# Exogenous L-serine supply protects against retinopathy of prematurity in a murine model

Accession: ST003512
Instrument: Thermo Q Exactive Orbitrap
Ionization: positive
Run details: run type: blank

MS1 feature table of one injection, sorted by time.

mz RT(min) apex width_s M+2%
151.086 4.21 9.1e3 48 -
234.911 4.21 8.6e3 33 -
142.097 4.21 7.3e3 11 -
133.086 4.23 2.1e4 50 -
212.148 4.23 1.3e4 26 -
214.252 4.23 7.3e3 75 -
355.933 4.23 6.7e3 43 -
296.977 4.25 1.2e4 25 -
152.948 4.25 1.0e4 103 -
259.117 4.25 6.6e3 28 -
433.330 4.25 6.5e3 50 -
155.106 4.27 2.0e4 26 -
234.006 4.27 1.3e4 28 -
663.452 4.27 1.2e4 195 -
174.112 4.27 1.0e4 77 -
93.070 4.27 6.1e3 26 -
233.016 4.30 3.6e4 22 -
311.983 4.30 1.4e4 26 -
254.974 4.30 6.7e3 11 -
212.164 4.30 6.5e3 28 -
145.013 4.32 4.2e4 12 -
232.008 4.32 2.7e4 28 -
179.063 4.32 8.5e3 114 -
464.993 4.32 7.7e3 13 -
392.959 4.32 5.7e3 14 -
142.049 4.32 5.7e3 17 -
110.060 4.34 1.8e4 30 -
172.042 4.34 6.6e3 40 -
235.014 4.36 1.8e4 24 -
235.168 4.36 7.3e3 62 -
180.101 4.36 6.1e3 20 -
279.231 4.36 5.5e3 24 -
208.127 4.38 1.2e4 199 -
132.065 4.38 1.2e4 20 -
313.982 4.38 8.6e3 29 -
204.013 4.38 8.1e3 11 -
130.068 4.38 7.8e3 25 -
84.680 4.38 7.0e3 74 -
420.951 4.38 6.9e3 61 -
341.092 4.38 6.5e3 33 -
203.138 4.41 3.8e4 36 -
103.087 4.41 1.4e4 43 -
532.438 4.41 1.3e4 156 -
172.071 4.41 1.3e4 13 -
721.643 4.41 9.3e3 194 -
352.908 4.41 7.1e3 18 -
112.039 4.41 6.1e3 7 -
199.096 4.41 5.8e3 13 -
157.085 4.41 5.7e3 20 -
342.263 4.43 1.0e4 65 -
447.395 4.43 8.3e3 173 -
680.478 4.43 5.8e3 28 -
151.111 4.45 6.7e3 26 -
415.210 4.45 6.6e3 33 -
251.031 4.45 5.9e3 13 -
275.159 4.47 8.3e3 46 -
83.086 4.47 6.8e3 10 -
320.242 4.47 6.7e3 18 -
303.915 4.47 5.6e3 13 -
391.959 4.49 1.8e4 122 -
259.122 4.49 1.1e4 117 -
323.000 4.49 8.0e3 52 -
207.158 4.49 7.6e3 11 -
133.101 4.49 5.7e3 13 -
299.257 4.52 1.1e4 181 -
297.141 4.52 1.0e4 49 -
212.100 4.52 1.0e4 24 -
228.133 4.52 7.6e3 33 -
121.031 4.52 6.4e3 38 -
108.081 4.52 6.0e3 12 -
140.010 4.52 5.9e3 8 -
230.139 4.54 1.2e4 258 -
131.070 4.54 9.4e3 39 -
151.075 4.54 9.4e3 70 -
146.060 4.54 6.3e3 16 -
177.127 4.56 5.5e3 7 -
250.085 4.60 9.9e3 200 -
123.031 4.60 9.3e3 5 -
151.011 4.60 8.0e3 131 -
188.127 4.60 7.7e3 30 -
73.065 4.60 6.2e3 22 -
152.099 4.63 2.0e4 20 -
139.111 4.65 6.6e3 33 -
144.950 4.67 4.2e4 17 -
146.948 4.67 2.0e4 32 -
228.120 4.67 7.9e3 16 -
240.997 4.67 5.8e3 53 -
123.030 4.69 1.5e4 9 -
270.053 4.69 9.4e3 43 -
209.153 4.69 8.9e3 65 -
236.909 4.69 6.3e3 34 -
204.014 4.69 6.3e3 11 -
342.974 4.69 5.8e3 26 -
284.330 4.71 1.2e4 146 -
231.046 4.71 8.5e3 122 -
279.231 4.71 6.9e3 37 -
119.060 4.71 6.4e3 16 -
259.117 4.71 6.4e3 38 -
263.080 4.71 6.3e3 29 -
343.917 4.71 5.8e3 17 -
133.063 4.71 5.6e3 10 -
211.132 4.71 5.5e3 18 -
270.314 4.73 1.3e4 192 -
372.149 4.73 8.6e3 79 -
515.411 4.73 8.0e3 119 -
421.334 4.73 7.6e3 77 -
220.990 4.73 7.4e3 12 -
179.106 4.73 6.0e3 17 -
156.961 4.73 5.9e3 42 -
311.256 4.73 5.7e3 16 -
200.073 4.73 5.6e3 16 -
87.056 4.76 4.4e4 5 -
102.066 4.76 3.9e4 7 -
117.066 4.76 3.0e4 8 -
128.082 4.76 2.8e4 5 -
141.077 4.76 2.1e4 9 -
156.076 4.76 2.1e4 5 -
116.082 4.76 1.5e4 7 -
142.061 4.76 1.3e4 10 -
142.097 4.76 1.3e4 7 -
127.075 4.76 9.1e3 116 -
160.096 4.76 7.3e3 56 -
113.035 4.76 7.3e3 34 -
132.065 4.76 6.6e3 42 -
108.068 4.78 1.0e4 24 -
664.456 4.78 5.6e3 24 -
310.045 4.80 1.1e4 45 -
184.133 4.82 7.9e3 51 -
89.071 4.84 3.7e4 17 -
144.065 4.84 1.9e4 24 -
107.061 4.84 1.7e4 36 -
200.236 4.84 6.1e3 14 -
256.299 4.84 5.8e3 8 -
96.045 4.87 4.4e4 20 -
253.190 4.87 1.2e4 17 -
244.226 4.87 5.9e3 8 -
74.109 4.89 7.4e3 22 -
292.074 4.89 6.5e3 62 -
331.063 4.91 1.5e4 100 -
153.065 4.91 7.2e3 52 -
87.092 4.91 6.6e3 13 -
680.478 4.91 6.2e3 21 -
252.996 4.91 6.0e3 35 -
292.070 4.91 5.8e3 13 -
133.101 4.91 5.7e3 21 -
136.075 4.93 7.5e3 69 -
227.088 4.93 6.8e3 27 -
183.988 4.95 1.5e4 18 -
224.987 4.95 1.3e4 203 -
388.341 4.95 8.0e3 73 -
93.070 4.95 6.0e3 16 -
122.060 4.95 5.8e3 28 -
100.646 4.95 5.5e3 33 -
145.097 4.98 1.5e4 24 -
106.053 4.98 1.2e4 234 -
104.037 4.98 1.1e4 368 -
257.148 4.98 9.8e3 46 -
200.058 4.98 7.1e3 41 -
184.060 4.98 7.0e3 22 -
234.911 4.98 6.0e3 10 -
244.092 4.98 6.0e3 29 -
73.065 4.98 5.8e3 24 -
282.047 5.00 6.5e3 50 -
140.070 5.00 5.9e3 56 -
151.111 5.00 5.7e3 24 -
122.058 5.02 6.8e3 70 -
274.931 5.02 5.5e3 19 -
204.013 5.04 6.0e3 25 -
221.896 5.06 1.7e4 280 -
192.159 5.06 8.7e3 34 -
225.195 5.06 7.4e3 78 -
220.990 5.06 7.3e3 18 -
98.080 5.06 5.7e3 10 -
307.026 5.08 4.4e4 123 -
356.289 5.08 1.5e4 150 -
90.055 5.08 7.9e3 65 -
112.039 5.08 7.8e3 46 -
152.070 5.11 1.1e4 99 -
187.096 5.11 9.6e3 73 -
209.153 5.11 7.0e3 25 -
193.143 5.11 5.7e3 25 -
142.050 5.11 5.6e3 23 -
133.031 5.11 5.5e3 37 -
469.937 5.13 9.9e3 110 -
391.283 5.13 9.7e3 276 -
173.080 5.13 8.7e3 99 -
420.951 5.13 7.5e3 36 -
318.938 5.13 6.2e3 21 -
221.857 5.13 5.7e3 50 -
145.014 5.15 4.1e4 24 -
191.073 5.15 9.4e3 91 -
345.096 5.15 8.3e3 35 -
276.983 5.15 7.8e3 24 -
200.073 5.15 7.6e3 15 -
213.072 5.15 6.6e3 18 -
350.077 5.15 6.2e3 15 -
150.054 5.15 6.2e3 20 -
93.045 5.17 8.8e3 60 -
225.097 5.17 7.2e3 32 -
179.106 5.17 7.0e3 36 -
